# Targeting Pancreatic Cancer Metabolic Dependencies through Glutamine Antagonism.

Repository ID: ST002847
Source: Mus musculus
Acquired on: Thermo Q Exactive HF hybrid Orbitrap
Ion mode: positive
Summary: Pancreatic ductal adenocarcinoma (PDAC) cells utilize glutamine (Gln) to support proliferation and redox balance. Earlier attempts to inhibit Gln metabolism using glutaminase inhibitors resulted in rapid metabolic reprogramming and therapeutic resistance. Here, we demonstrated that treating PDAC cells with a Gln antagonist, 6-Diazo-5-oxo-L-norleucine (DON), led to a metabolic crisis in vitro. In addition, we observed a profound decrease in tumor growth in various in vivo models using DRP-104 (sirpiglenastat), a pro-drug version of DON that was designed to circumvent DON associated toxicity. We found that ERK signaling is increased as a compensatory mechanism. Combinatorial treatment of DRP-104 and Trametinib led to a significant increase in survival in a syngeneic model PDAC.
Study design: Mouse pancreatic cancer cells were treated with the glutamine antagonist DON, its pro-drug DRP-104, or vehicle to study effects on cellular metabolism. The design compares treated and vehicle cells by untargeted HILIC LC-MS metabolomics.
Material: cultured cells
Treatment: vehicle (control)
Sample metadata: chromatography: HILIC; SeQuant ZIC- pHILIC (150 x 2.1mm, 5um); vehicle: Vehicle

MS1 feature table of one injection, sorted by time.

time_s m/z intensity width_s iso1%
165 190.0496 1.1e6 16 8
166 524.3699 5.6e5 45 -
166 524.2966 3.0e5 30 -
166 121.9284 2.7e5 6 -
169 158.1538 5.6e5 15 -
169 550.3849 2.4e5 46 -
172 309.2264 4.6e5 14 14
172 331.2042 3.1e5 14 -
172 480.3071 2.7e5 35 -
172 335.2113 2.4e5 14 -
173 272.1308 5.4e5 13 13
173 497.3416 5.2e5 36 16
173 276.1380 4.8e5 13 12
173 172.1154 2.4e5 41 -
174 508.3748 5.4e5 43 -
174 207.1589 3.3e5 11 -
174 438.2965 3.2e5 33 28
175 228.1955 1.0e6 23 -
175 163.1327 2.6e5 11 -
176 496.3385 2.2e6 36 -
176 251.1849 5.2e5 14 14
176 149.0595 3.0e5 14 -
178 522.3542 3.0e6 40 23
178 482.3591 8.8e5 34 25
178 494.3227 7.4e5 31 28
178 468.3071 3.2e5 28 -
182 171.1490 3.9e5 15 -
184 244.1904 3.2e5 11 14
185 226.1798 8.2e5 10 13
188 193.1433 2.9e5 9 -
193 168.0687 4.2e5 42 -
194 156.1381 1.5e6 10 7
194 283.1744 3.6e5 8 -
194 300.2009 2.9e5 9 11
197 545.2698 3.2e5 9 29
197 265.1640 2.6e5 7 -
198 239.1484 1.7e6 7 7
198 167.1064 5.0e5 8 7
198 192.1592 3.5e5 9 -
198 231.1700 3.1e5 7 -
200 250.9873 2.8e5 12 -
201 195.1225 7.6e5 17 9
202 282.2784 5.2e5 48 -
203 213.0980 3.2e6 74 -
206 300.9915 1.4e6 29 12
206 186.1235 3.4e5 80 -
207 300.2890 8.3e5 45 19
208 214.0904 1.8e6 71 -
208 114.0915 1.4e6 20 5
215 214.0986 2.5e5 58 -
216 181.0257 4.7e5 14 -
216 160.0755 2.5e5 16 -
222 234.0766 7.8e5 56 7
228 167.9933 3.0e6 15 5
229 151.0962 3.0e5 23 -
236 168.0686 5.9e5 46 -
236 183.9883 2.7e5 21 -
244 174.0217 5.2e5 31 -
248 178.0288 5.2e5 31 -
253 123.0796 2.6e5 7 -
256 123.0798 5.7e5 11 -
257 121.9289 2.4e5 7 -
259 123.0301 4.5e5 11 -
259 121.9304 3.0e5 18 -
261 78.0475 2.5e5 8 -
262 79.0218 9.2e6 18 2
262 121.9315 4.0e5 12 -
262 123.1051 4.0e5 6 -
262 121.9530 2.8e5 11 -
264 123.0056 3.9e5 7 -
264 121.9093 2.4e5 14 -
265 119.0604 1.3e6 19 8
265 79.0420 4.1e5 12 -
267 123.0553 3.5e8 21 8
267 124.0523 2.4e6 21 6
267 121.9325 3.4e5 7 -
267 78.0475 2.9e5 6 -
268 80.0500 1.8e6 14 5
268 96.0447 5.4e5 19 -
268 121.9541 3.2e5 8 -
268 122.7323 2.6e5 19 -
268 78.0366 2.5e5 5 -
270 123.0304 1.4e6 10 -
270 79.0420 4.2e5 8 -
270 123.0063 3.5e5 7 -
271 814.6846 3.1e5 229 56
271 78.0493 3.0e5 10 -
271 121.9349 2.9e5 7 -
273 123.0801 1.3e6 20 -
273 121.9322 3.4e5 12 -
273 78.0481 2.7e5 11 -
273 78.0256 2.6e5 8 -
273 121.9104 2.5e5 15 -
273 648.6267 2.4e5 114 -
274 121.9562 2.4e5 12 -
277 121.9332 3.3e5 15 -
278 167.0925 2.3e6 23 -
278 109.0762 4.4e5 28 10
287 250.0929 5.6e5 21 11
290 168.0687 7.1e5 104 -
291 180.0444 3.3e6 33 -
291 176.0374 3.1e6 33 4
291 211.0977 1.8e6 24 -
307 92.0374 4.4e5 627 6
312 170.0810 4.3e6 19 6
313 152.0704 6.9e5 18 6
319 271.0742 1.0e6 29 -
323 150.0548 1.1e6 18 5
323 140.1432 3.1e5 32 8
325 168.0654 1.0e6 18 7
326 229.1544 4.5e5 33 10
337 113.0347 4.1e5 13 -
352 268.1034 7.4e5 21 -
357 213.0980 3.6e6 83 -
364 138.0340 8.7e5 18 -
365 134.0269 8.7e5 20 -
365 88.0220 4.2e5 20 -
365 91.0258 3.3e5 17 -
369 171.1490 2.4e5 50 11
371 137.0586 2.4e5 16 -
373 136.0616 1.8e7 18 5
375 213.0979 3.8e6 24 -
376 220.1176 3.3e6 24 7
378 223.9494 5.7e5 70 -
388 617.3595 2.5e5 31 28
389 114.0663 7.5e5 15 3
389 90.0554 2.9e5 20 -
401 250.0505 5.7e5 35 -
403 113.0347 2.3e6 18 2
404 234.0766 5.0e6 29 4
406 213.0979 5.1e6 47 -
407 78.0471 2.5e5 13 -
409 103.0545 2.0e6 16 5
409 118.0652 6.9e5 16 7
410 166.0860 3.1e7 17 9
410 120.0808 2.5e7 18 8
410 171.1126 2.5e6 271 -
410 123.0553 1.9e6 6 -
410 175.1099 1.5e6 16 -
410 128.1013 1.1e6 14 -
410 136.0619 6.3e5 6 -
411 176.1132 2.7e7 18 -
411 129.1046 1.9e7 17 -
411 111.0812 1.5e6 15 -
411 121.9320 3.1e5 7 -
411 124.0852 3.0e5 16 -
411 121.9099 2.5e5 6 -
411 78.0473 2.4e5 12 -
413 302.1238 1.3e6 12 10
414 312.1509 1.3e6 12 6
416 137.0745 9.1e5 8 8
416 121.9307 3.4e5 13 -
416 137.0149 3.4e5 10 -
416 137.1041 2.9e5 16 -
416 121.9534 2.8e5 17 -
418 78.0237 3.0e5 8 -
418 121.9522 2.9e5 6 -
418 121.9079 2.7e5 5 -
420 137.0457 2.9e8 21 6
420 121.9085 3.0e5 16 -
421 159.0275 9.6e6 21 3
421 138.0428 4.6e6 21 6
421 175.0016 7.2e5 19 -
421 119.0353 7.2e5 18 -
421 78.0470 2.8e5 8 -
421 78.0242 2.5e5 8 -
422 295.0654 1.1e6 17 -
422 110.0351 8.2e5 19 -
422 273.0834 7.1e5 14 9
422 136.9878 3.4e5 15 -
423 137.0164 1.1e6 16 6
423 136.6662 3.1e5 9 -
427 137.0167 5.4e5 9 13
430 137.0172 5.9e5 4 -
431 139.0977 1.5e6 6 -
431 188.1280 2.7e5 18 11
432 137.0751 3.8e5 7 -
434 268.1397 4.5e5 10 10
438 139.0978 2.2e6 14 4
439 445.1633 3.1e5 39 17
441 209.0922 3.2e5 17 -
443 132.1019 2.6e7 18 6
444 123.0554 1.5e6 5 -
444 166.0861 7.0e5 5 -
444 168.0688 5.8e5 16 -
444 138.1156 4.1e5 17 -
445 87.1003 5.1e5 17 -
449 213.0980 5.4e6 19 8
450 359.1024 5.6e5 20 -
452 291.0693 5.1e6 37 7
452 204.1228 2.1e6 14 6
452 502.1559 5.0e5 34 -
454 137.0174 4.1e5 4 -
456 212.0948 7.2e7 353 8
456 307.0430 1.1e6 37 -
458 137.0165 6.7e5 7 -
460 559.1490 2.3e6 25 -
460 110.0351 7.6e5 19 -
460 137.0763 2.9e5 7 -
460 746.4210 2.5e5 24 24
460 78.0479 2.4e5 7 -
461 269.0875 2.1e7 21 9
461 537.1673 2.1e6 16 17
461 162.0759 1.3e6 13 4
462 84.0449 1.7e6 19 -
462 121.9318 3.2e5 15 -
462 121.9534 2.5e5 7 -
464 137.0457 2.0e8 21 6
464 130.0499 1.0e7 19 4
464 138.0428 3.0e6 20 5
464 119.0353 4.9e5 19 -
464 121.9308 2.8e5 15 -
464 121.9101 2.4e5 17 -
466 137.0749 7.2e5 11 -
466 560.1527 5.1e5 23 -
466 373.2122 4.2e5 23 11
466 121.9099 2.4e5 8 -
468 745.4177 6.5e5 25 -
469 92.1107 1.1e7 17 -
469 137.0749 5.7e5 5 -
469 138.1154 3.5e5 18 -
469 91.1074 2.9e5 16 -
469 121.9324 2.8e5 7 -
470 139.1188 1.9e7 17 -
470 86.0970 1.3e7 17 5
470 133.1052 1.3e6 16 6
470 137.0160 5.2e5 11 -
472 118.0864 1.7e6 15 3
472 213.0948 2.8e5 8 -
476 137.0168 3.2e5 6 -
482 417.2443 1.6e6 17 14
486 150.0582 2.0e7 16 5
486 133.0317 7.8e6 16 3
486 104.0532 2.1e6 16 3
486 107.0657 3.2e5 15 -
488 156.0719 2.8e7 16 -
488 188.0704 3.8e6 17 8
488 109.0636 2.9e6 15 -
488 158.0678 1.0e6 15 -
488 102.0553 3.1e5 15 -
488 88.0762 3.0e5 12 -
488 91.0402 2.4e5 16 -
489 205.0970 2.1e6 17 9
489 155.0687 1.0e6 15 -
489 140.0442 2.9e5 14 -
493 168.0688 3.0e5 57 -
493 106.0501 2.4e5 15 -
493 88.0762 2.4e5 12 -
494 148.0603 3.5e5 17 -
503 114.0915 4.2e5 174 -
503 244.0793 3.9e5 18 -
505 186.0761 3.9e5 16 7
506 112.0508 1.8e7 18 4
506 487.1775 3.2e6 13 13
506 204.0866 9.0e5 17 5
506 138.0548 5.4e5 16 4
507 244.0925 5.0e6 18 7
507 266.0744 2.2e6 17 7
507 455.1793 8.5e5 18 13
509 477.1612 4.8e5 18 16
511 157.0607 4.5e5 16 4
516 250.0506 1.1e6 62 -
518 213.0980 4.8e6 21 -
518 395.1409 3.6e5 12 10
519 187.1076 1.8e6 19 -
519 104.0709 4.9e5 71 4
524 152.0566 2.4e7 19 5
524 174.0385 4.4e6 17 3
524 190.0124 4.7e5 17 4
524 153.0537 3.3e5 15 -
524 325.0872 2.5e5 13 9
525 235.0799 3.5e5 56 -
533 166.0722 1.7e6 16 3
533 217.1178 3.2e5 21 -
537 213.0979 5.2e6 18 -
540 118.0864 2.0e7 15 5
540 124.1001 1.2e7 16 -
540 72.0814 9.3e6 15 5
540 77.0918 6.0e6 16 -
540 123.0968 2.5e5 15 -
545 284.0983 8.4e6 18 6
545 306.0801 3.9e6 20 6
545 322.0537 6.5e5 21 9
545 310.1750 5.0e5 23 17
545 517.1667 3.3e5 21 21
547 589.1704 3.4e5 15 22
552 198.0887 4.9e5 15 5
552 327.1572 3.7e5 19 -
554 121.0875 4.2e5 14 -
555 116.0708 1.3e8 17 6
555 122.0845 8.2e7 16 0
555 75.0762 6.3e6 16 -
555 121.0812 2.1e6 14 -
556 70.0658 1.1e7 16 4
556 117.0677 3.9e5 13 -
556 130.1853 2.9e5 8 -
557 116.0482 5.7e5 8 5
557 121.9337 2.8e5 13 -
560 130.1320 5.6e5 11 -
564 116.0485 2.5e5 6 -
565 130.1853 4.2e5 19 9
567 130.1590 1.3e8 34 10
569 131.1561 2.9e5 34 -
573 136.0756 5.8e6 16 5
573 119.0493 1.1e6 16 5
573 147.0439 9.2e5 16 7
573 191.1050 5.8e5 16 -
573 98.0781 2.9e5 16 -
574 182.0810 1.6e7 17 8
574 192.1081 1.4e7 17 -
574 165.0544 4.8e6 16 5
574 145.0994 4.3e6 17 -
574 174.0846 3.7e6 17 -
574 123.0441 2.2e6 16 5
574 91.0547 7.3e5 16 -
574 156.0742 5.2e5 16 -
574 130.1322 5.1e5 14 10
574 95.0496 3.5e5 14 -
576 144.9820 5.1e6 615 -
576 130.0682 1.0e6 15 -
576 127.0760 8.0e5 15 -
576 146.0811 3.6e5 13 -
576 134.0812 2.8e5 13 -
580 130.1327 2.9e5 5 -
582 236.0723 3.3e5 57 8
583 162.1123 3.8e6 13 4
583 130.1320 2.8e5 4 -
584 445.1633 6.0e5 62 -
584 244.0787 2.5e5 19 -
586 146.1174 1.1e6 13 4
592 204.0866 3.5e5 17 6
593 234.0767 9.1e6 64 -
593 173.0919 2.9e6 13 4
593 250.0506 1.8e6 57 5
593 244.1288 6.0e5 13 8
595 146.9802 2.3e6 158 -
596 137.0457 9.5e5 5 -
599 385.1280 2.4e6 14 11
599 344.0902 7.0e5 10 9
599 596.2147 3.9e5 13 21
600 104.0709 5.3e5 71 -
600 203.0526 3.1e5 19 6
602 247.0574 5.3e5 10 5
606 166.0531 5.9e6 13 3
606 188.0350 1.3e6 11 2
606 149.0266 7.6e5 11 3
609 270.1190 2.7e5 17 9
610 203.1025 9.4e5 14 5
611 348.0693 2.5e5 17 10
613 406.1309 5.6e5 14 12
613 118.0864 2.7e5 13 -
614 147.0222 2.7e5 12 -
617 235.0800 5.4e5 52 -
617 201.0158 4.8e5 10 -
622 205.0681 1.2e7 15 6
630 183.0862 8.6e5 11 4
632 213.0978 5.6e6 39 8
632 214.0904 3.3e6 88 7
632 332.0943 2.5e5 10 10
635 274.0916 1.5e6 11 9
636 310.1126 1.5e6 11 8
636 292.1020 8.4e5 10 9
639 193.0818 8.1e5 14 -
644 213.0980 4.5e6 12 -
646 713.0643 4.2e5 13 -
646 338.0492 3.9e5 15 -
646 446.0522 2.5e5 13 -
647 711.0671 3.9e5 13 -
647 715.0614 3.4e5 13 -
647 340.0461 3.1e5 13 -
648 124.9996 1.5e6 7 -
648 78.0262 2.5e5 6 -
652 284.1056 1.7e6 14 7
652 440.0596 6.8e5 12 14
652 258.2585 4.5e5 8 -
652 78.0489 4.0e5 13 -
652 78.0384 3.6e5 9 -
652 283.1095 3.4e5 15 -
652 259.0156 2.4e5 15 -
653 258.1097 5.5e8 12 9
653 104.1073 1.4e7 12 3
653 184.0731 4.6e6 14 4
653 362.0826 4.3e6 14 5
653 124.9996 2.0e6 8 -
653 361.0862 8.4e5 11 -
653 257.1298 5.5e5 17 -
653 259.0947 5.2e5 12 -
653 86.0969 5.1e5 15 -
653 98.9844 5.1e5 14 -
653 164.0292 4.8e5 7 -
653 78.0264 4.4e5 10 -
653 121.9132 4.4e5 7 -
653 257.2086 3.6e5 9 -
653 259.0152 3.3e5 14 -
653 487.7461 2.7e5 20 -
655 336.0864 5.3e6 17 5
655 258.0339 1.7e6 10 10
655 258.1832 1.6e6 8 8
655 132.0484 1.0e6 6 -
655 262.1023 7.9e5 11 -
